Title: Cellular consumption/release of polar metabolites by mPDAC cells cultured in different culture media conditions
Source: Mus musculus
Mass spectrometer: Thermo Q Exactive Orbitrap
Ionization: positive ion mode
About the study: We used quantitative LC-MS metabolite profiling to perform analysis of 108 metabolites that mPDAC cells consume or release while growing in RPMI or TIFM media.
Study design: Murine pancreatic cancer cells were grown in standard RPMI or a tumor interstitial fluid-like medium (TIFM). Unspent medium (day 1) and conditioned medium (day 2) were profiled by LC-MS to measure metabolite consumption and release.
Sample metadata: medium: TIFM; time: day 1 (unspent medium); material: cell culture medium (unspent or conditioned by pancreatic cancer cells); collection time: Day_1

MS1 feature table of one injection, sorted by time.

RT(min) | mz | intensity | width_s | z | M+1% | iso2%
3.51 | 75.486 | 1.3e5 | 8 | - | - | -
3.51 | 102.128 | 1.3e5 | 11 | - | - | -
3.51 | 70.637 | 1.2e5 | 6 | - | - | -
3.53 | 80.050 | 9.6e5 | 6 | - | - | -
3.53 | 79.042 | 8.8e5 | 7 | - | - | -
3.53 | 74.097 | 8.6e5 | 112 | - | - | -
3.53 | 125.071 | 8.0e5 | 7 | - | - | -
3.53 | 638.045 | 5.4e5 | 8 | - | - | -
3.53 | 119.061 | 4.9e5 | 6 | - | - | -
3.53 | 246.157 | 4.4e5 | 7 | - | - | -
3.53 | 102.093 | 4.4e5 | 7 | - | - | -
3.53 | 84.059 | 3.7e5 | 6 | - | - | -
3.53 | 220.150 | 3.4e5 | 10 | - | - | -
3.53 | 127.069 | 3.2e5 | 6 | - | - | -
3.53 | 865.310 | 3.0e5 | 7 | - | - | -
3.53 | 384.580 | 2.8e5 | 8 | - | - | -
3.53 | 662.513 | 2.7e5 | 7 | - | - | -
3.53 | 117.447 | 2.7e5 | 6 | - | - | -
3.53 | 437.021 | 2.5e5 | 5 | - | - | -
3.53 | 287.220 | 2.4e5 | 5 | - | - | -
3.53 | 424.000 | 2.4e5 | 8 | - | - | -
3.53 | 250.890 | 2.3e5 | 7 | - | - | -
3.53 | 192.273 | 2.3e5 | 6 | - | - | -
3.53 | 237.906 | 2.2e5 | 7 | - | - | -
3.53 | 162.562 | 2.2e5 | 7 | - | - | -
3.53 | 188.444 | 2.1e5 | 7 | - | - | -
3.53 | 149.337 | 2.1e5 | 6 | - | - | -
3.53 | 167.093 | 2.1e5 | 10 | - | - | -
3.53 | 92.482 | 2.0e5 | 7 | - | - | -
3.53 | 586.865 | 2.0e5 | 10 | - | - | -
3.53 | 125.920 | 1.9e5 | 6 | - | - | -
3.53 | 440.386 | 1.9e5 | 28 | - | - | -
3.53 | 276.181 | 1.9e5 | 10 | - | - | -
3.53 | 119.328 | 1.9e5 | 7 | - | - | -
3.53 | 184.731 | 1.8e5 | 7 | - | - | -
3.53 | 374.327 | 1.7e5 | 11 | - | - | -
3.53 | 100.076 | 1.7e5 | 10 | - | - | -
3.53 | 96.144 | 1.6e5 | 7 | - | - | -
3.53 | 98.002 | 1.6e5 | 5 | - | - | -
3.53 | 86.420 | 1.6e5 | 5 | - | - | -
